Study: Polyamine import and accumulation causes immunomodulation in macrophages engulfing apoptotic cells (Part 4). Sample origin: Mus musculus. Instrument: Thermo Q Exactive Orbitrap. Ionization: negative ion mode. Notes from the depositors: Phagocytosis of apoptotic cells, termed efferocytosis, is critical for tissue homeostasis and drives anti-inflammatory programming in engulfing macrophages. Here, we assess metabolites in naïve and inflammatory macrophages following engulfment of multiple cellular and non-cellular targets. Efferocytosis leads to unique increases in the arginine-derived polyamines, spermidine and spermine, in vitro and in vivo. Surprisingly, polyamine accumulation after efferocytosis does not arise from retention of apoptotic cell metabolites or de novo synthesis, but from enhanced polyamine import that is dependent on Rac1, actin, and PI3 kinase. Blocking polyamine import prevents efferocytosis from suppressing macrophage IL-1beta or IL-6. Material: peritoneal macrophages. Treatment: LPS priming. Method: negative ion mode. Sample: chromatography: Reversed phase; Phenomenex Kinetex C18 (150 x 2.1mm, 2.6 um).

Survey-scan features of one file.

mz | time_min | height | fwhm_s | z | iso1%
117.927 | 0.08 | 3.7e5 | 2 | - | -
75.007 | 0.08 | 3.5e5 | 2 | - | -
103.013 | 0.11 | 1.6e6 | 3 | - | -
94.979 | 0.15 | 8.2e5 | 27 | - | -
68.013 | 0.18 | 5.4e5 | 5 | - | -
103.013 | 0.18 | 1.6e6 | 8 | - | -
82.028 | 0.18 | 2.6e5 | 15 | - | -
109.039 | 0.27 | 7.0e5 | 3 | - | -
112.984 | 0.29 | 1.7e6 | 4 | - | -
141.016 | 0.29 | 8.2e5 | 17 | - | -
117.927 | 0.29 | 4.2e5 | 12 | - | -
87.007 | 0.29 | 3.7e5 | 12 | - | -
103.013 | 0.31 | 1.6e6 | 2 | - | -
109.039 | 0.35 | 6.5e5 | 5 | - | -
117.927 | 0.35 | 4.1e5 | 4 | - | -
91.029 | 0.35 | 1.9e5 | 13 | - | -
75.007 | 0.36 | 3.8e5 | 20 | - | -
117.927 | 0.39 | 4.1e5 | 6 | - | -
116.927 | 0.48 | 3.5e6 | 4 | - | -
112.984 | 0.48 | 1.5e6 | 8 | - | -
141.016 | 0.48 | 7.4e5 | 8 | - | -
109.039 | 0.48 | 6.4e5 | 6 | - | -
106.040 | 0.48 | 3.0e5 | 11 | - | -
84.989 | 0.48 | 2.4e5 | 4 | - | -
344.005 | 0.51 | 1.2e6 | 2 | 1 | 6
351.997 | 0.51 | 4.7e5 | 4 | - | -
353.995 | 0.51 | 2.1e5 | 3 | - | -
347.003 | 0.51 | 9.0e6 | 3 | - | -
348.998 | 0.51 | 3.4e6 | 3 | 1 | 12
96.968 | 0.51 | 1.7e6 | 1 | - | -
171.498 | 0.51 | 6.9e5 | 2 | - | -
368.984 | 0.51 | 5.3e5 | 2 | - | -
68.013 | 0.51 | 5.2e5 | 8 | - | -
72.008 | 0.51 | 4.2e5 | 16 | - | -
115.050 | 0.51 | 3.1e5 | 3 | - | -
352.996 | 0.51 | 3.0e5 | 5 | - | -
695.013 | 0.51 | 2.3e5 | 1 | - | -
697.008 | 0.51 | 2.0e5 | 1 | - | -
370.980 | 0.51 | 1.9e5 | 2 | - | -
342.997 | 0.51 | 1.9e5 | 2 | - | -
172.997 | 0.52 | 6.5e6 | 5 | 1 | 2
343.994 | 0.52 | 1.3e6 | 4 | 1 | 10
78.957 | 0.52 | 1.0e6 | 1 | - | -
173.499 | 0.52 | 6.2e5 | 5 | 2 | 17
351.012 | 0.52 | 3.5e5 | 2 | 1 | 14
677.040 | 0.52 | 2.9e5 | 3 | 1 | 32
174.496 | 0.52 | 2.5e5 | 5 | 2 | 21
174.946 | 0.52 | 4.0e5 | 2 | - | -
164.956 | 0.52 | 2.3e5 | 1 | - | -
164.010 | 0.53 | 3.5e7 | 2 | - | -
173.994 | 0.53 | 2.6e6 | 4 | 1 | 2
444.979 | 0.53 | 1.4e6 | 5 | - | -
446.974 | 0.53 | 5.2e5 | 5 | 1 | 13
448.989 | 0.53 | 2.5e5 | 4 | - | -
178.972 | 0.53 | 1.9e5 | 2 | - | -
338.988 | 0.54 | 6.3e5 | 4 | 1 | 7
96.968 | 0.55 | 5.3e7 | 1 | - | -
329.030 | 0.55 | 8.8e6 | 4 | 1 | 10
164.512 | 0.55 | 5.0e6 | 4 | 2 | 14
524.983 | 0.55 | 1.3e6 | 4 | 1 | 12
166.007 | 0.55 | 1.0e6 | 4 | 2 | 11
757.044 | 0.55 | 2.9e5 | 3 | 1 | 22
233.077 | 0.55 | 2.9e5 | 4 | 1 | 15
165.008 | 0.55 | 2.8e5 | 3 | 2 | 23
389.050 | 0.55 | 2.1e5 | 2 | - | -
427.007 | 0.55 | 3.5e6 | 4 | 1 | 11
174.040 | 0.55 | 1.2e6 | 3 | 1 | 7
289.067 | 0.55 | 9.5e5 | 3 | 1 | 11
170.832 | 0.55 | 7.1e5 | 3 | - | -
201.087 | 0.55 | 6.1e5 | 3 | 1 | 8
378.018 | 0.55 | 5.2e5 | 3 | 2 | 26
168.990 | 0.55 | 3.6e5 | 5 | - | -
184.985 | 0.55 | 3.5e5 | 4 | - | -
157.097 | 0.55 | 2.5e5 | 3 | - | -
659.067 | 0.55 | 2.3e5 | 3 | 1 | 29
562.930 | 0.55 | 2.0e5 | 2 | - | -
445.982 | 0.55 | 1.8e5 | 4 | - | -
291.083 | 0.56 | 2.0e7 | 4 | 1 | 11
194.936 | 0.56 | 8.9e5 | 4 | - | -
261.072 | 0.56 | 8.8e5 | 3 | 1 | 12
132.029 | 0.56 | 5.7e5 | 5 | - | -
168.835 | 0.56 | 4.4e5 | 3 | - | -
215.066 | 0.56 | 2.6e5 | 4 | - | -
145.037 | 0.56 | 2.3e5 | 3 | - | -
98.954 | 0.56 | 1.7e5 | 3 | - | -
132.945 | 0.56 | 2.2e7 | 2 | - | -
268.870 | 0.56 | 8.6e5 | 5 | - | -
330.870 | 0.56 | 5.3e5 | 5 | - | -
172.829 | 0.56 | 3.4e5 | 3 | 1 | 12
366.846 | 0.56 | 2.7e5 | 5 | - | -
164.018 | 0.56 | 2.3e5 | 3 | - | -
270.867 | 0.57 | 3.0e5 | 5 | - | -
720.937 | 0.57 | 2.1e5 | 4 | - | -
476.915 | 0.57 | 1.7e5 | 2 | - | -
78.957 | 0.57 | 1.4e7 | 1 | - | -
389.060 | 0.57 | 1.7e6 | 4 | 1 | 10
191.019 | 0.57 | 1.3e6 | 5 | - | -
428.847 | 0.57 | 7.9e5 | 4 | - | -
542.956 | 0.57 | 5.3e5 | 5 | - | -
622.960 | 0.57 | 3.8e5 | 5 | - | -
147.029 | 0.57 | 1.8e5 | 4 | - | -
526.823 | 0.58 | 9.6e5 | 4 | - | -
624.800 | 0.58 | 9.1e5 | 4 | - | -
96.965 | 0.58 | 8.3e5 | 3 | - | -
117.018 | 0.58 | 3.3e5 | 5 | - | -
640.933 | 0.58 | 3.2e5 | 5 | - | -
646.782 | 0.58 | 2.4e5 | 4 | - | -
722.777 | 0.58 | 2.3e5 | 3 | - | -
544.951 | 0.58 | 2.1e5 | 5 | 1 | 23
292.923 | 0.60 | 1.2e7 | 3 | 1 | 1
390.900 | 0.60 | 2.5e6 | 3 | - | -
129.018 | 0.60 | 8.6e5 | 4 | 1 | 6
488.876 | 0.60 | 7.2e5 | 3 | - | -
586.853 | 0.60 | 3.1e5 | 2 | - | -
158.924 | 0.60 | 5.9e5 | 3 | - | -
510.858 | 0.60 | 5.3e5 | 3 | - | -
608.836 | 0.60 | 2.4e5 | 3 | - | -
96.968 | 0.61 | 1.5e8 | 2 | 1 | 0
194.945 | 0.61 | 4.8e7 | 4 | 1 | 0
132.945 | 0.61 | 4.7e7 | 3 | 1 | 0
176.935 | 0.61 | 2.2e7 | 3 | 1 | 0
314.905 | 0.61 | 2.2e6 | 3 | - | -
412.882 | 0.61 | 1.6e6 | 3 | - | -
136.890 | 0.61 | 1.5e6 | 5 | - | -
156.924 | 0.61 | 9.5e5 | 2 | - | -
123.968 | 0.61 | 4.5e5 | 4 | - | -
78.957 | 0.61 | 1.8e7 | 3 | - | -
122.968 | 0.61 | 9.2e6 | 4 | - | -
216.928 | 0.61 | 3.2e6 | 3 | - | -
146.045 | 0.61 | 6.3e5 | 4 | - | -
198.917 | 0.61 | 6.1e5 | 3 | - | -
111.019 | 0.61 | 3.1e5 | 7 | - | -
124.965 | 0.61 | 3.1e5 | 4 | - | -
97.972 | 0.61 | 2.7e5 | 4 | - | -
88.986 | 0.61 | 1.8e5 | 3 | - | -
96.968 | 0.62 | 1.7e8 | 1 | 1 | 0
196.894 | 0.62 | 1.6e6 | 3 | - | -
206.869 | 0.62 | 1.1e6 | 2 | - | -
208.866 | 0.62 | 8.6e5 | 2 | - | -
193.978 | 0.62 | 6.4e5 | 1 | - | -
336.887 | 0.62 | 5.0e5 | 1 | - | -
140.010 | 0.62 | 4.2e5 | 2 | - | -
197.972 | 0.62 | 3.5e5 | 1 | - | -
434.863 | 0.62 | 3.4e5 | 2 | - | -
252.905 | 0.62 | 3.2e5 | 2 | - | -
74.939 | 0.62 | 2.3e5 | 1 | - | -
197.894 | 0.62 | 1.7e5 | 2 | - | -
154.927 | 0.62 | 1.2e7 | 1 | - | -
134.893 | 0.62 | 1.0e7 | 1 | - | -
156.924 | 0.62 | 4.5e6 | 1 | - | -
144.868 | 0.62 | 2.1e6 | 1 | - | -
70.945 | 0.62 | 1.9e6 | 1 | - | -
146.865 | 0.62 | 1.9e6 | 1 | - | -
72.942 | 0.62 | 1.3e6 | 1 | - | -
142.972 | 0.62 | 1.2e6 | 2 | - | -
135.893 | 0.62 | 1.1e6 | 2 | - | -
87.971 | 0.62 | 9.6e5 | 1 | - | -
136.916 | 0.62 | 8.4e5 | 1 | - | -
195.975 | 0.62 | 8.3e5 | 1 | - | -
89.968 | 0.62 | 7.3e5 | 1 | - | -
162.841 | 0.62 | 7.2e5 | 1 | - | -
80.973 | 0.62 | 7.1e5 | 3 | - | -
274.887 | 0.62 | 7.1e5 | 1 | - | -
164.838 | 0.62 | 6.6e5 | 1 | - | -
148.862 | 0.62 | 6.5e5 | 1 | - | -
250.860 | 0.62 | 3.9e5 | 1 | - | -
82.970 | 0.62 | 3.8e5 | 3 | - | -
125.945 | 0.62 | 3.7e5 | 1 | - | -
144.969 | 0.62 | 3.6e5 | 2 | - | -
137.890 | 0.62 | 3.6e5 | 2 | - | -
163.839 | 0.62 | 3.1e5 | 1 | - | -
165.836 | 0.62 | 2.9e5 | 2 | - | -
166.834 | 0.62 | 2.9e5 | 1 | - | -
266.825 | 0.62 | 2.8e5 | 1 | - | -
264.828 | 0.62 | 2.6e5 | 1 | - | -
99.924 | 0.62 | 2.5e5 | 1 | - | -
138.913 | 0.62 | 2.2e5 | 1 | - | -
276.884 | 0.62 | 2.2e5 | 1 | - | -
190.891 | 0.62 | 2.1e5 | 1 | - | -
228.851 | 0.62 | 2.0e5 | 1 | - | -
106.921 | 0.62 | 1.9e5 | 1 | - | -
108.918 | 0.62 | 1.8e5 | 1 | - | -
152.882 | 0.63 | 7.0e6 | 1 | - | -
150.885 | 0.63 | 7.0e6 | 1 | - | -
212.886 | 0.63 | 3.3e6 | 1 | - | -
154.879 | 0.63 | 2.4e6 | 1 | - | -
212.839 | 0.63 | 2.1e6 | 1 | - | -
272.842 | 0.63 | 1.1e6 | 1 | - | -
270.845 | 0.63 | 1.0e6 | 1 | - | -
92.926 | 0.63 | 3.6e7 | 1 | - | -
232.889 | 0.63 | 7.1e5 | 1 | - | -
234.868 | 0.63 | 6.1e5 | 1 | - | -
119.946 | 0.63 | 4.6e5 | 1 | - | -
236.865 | 0.63 | 4.5e5 | 1 | - | -
176.927 | 0.63 | 3.2e5 | 3 | - | -
141.016 | 0.64 | 5.7e7 | 1 | - | -
116.971 | 0.64 | 2.4e7 | 1 | 1 | 2
102.955 | 0.64 | 5.1e6 | 1 | - | -
280.978 | 0.64 | 2.5e6 | 1 | - | -
103.013 | 0.64 | 2.0e6 | 23 | - | -
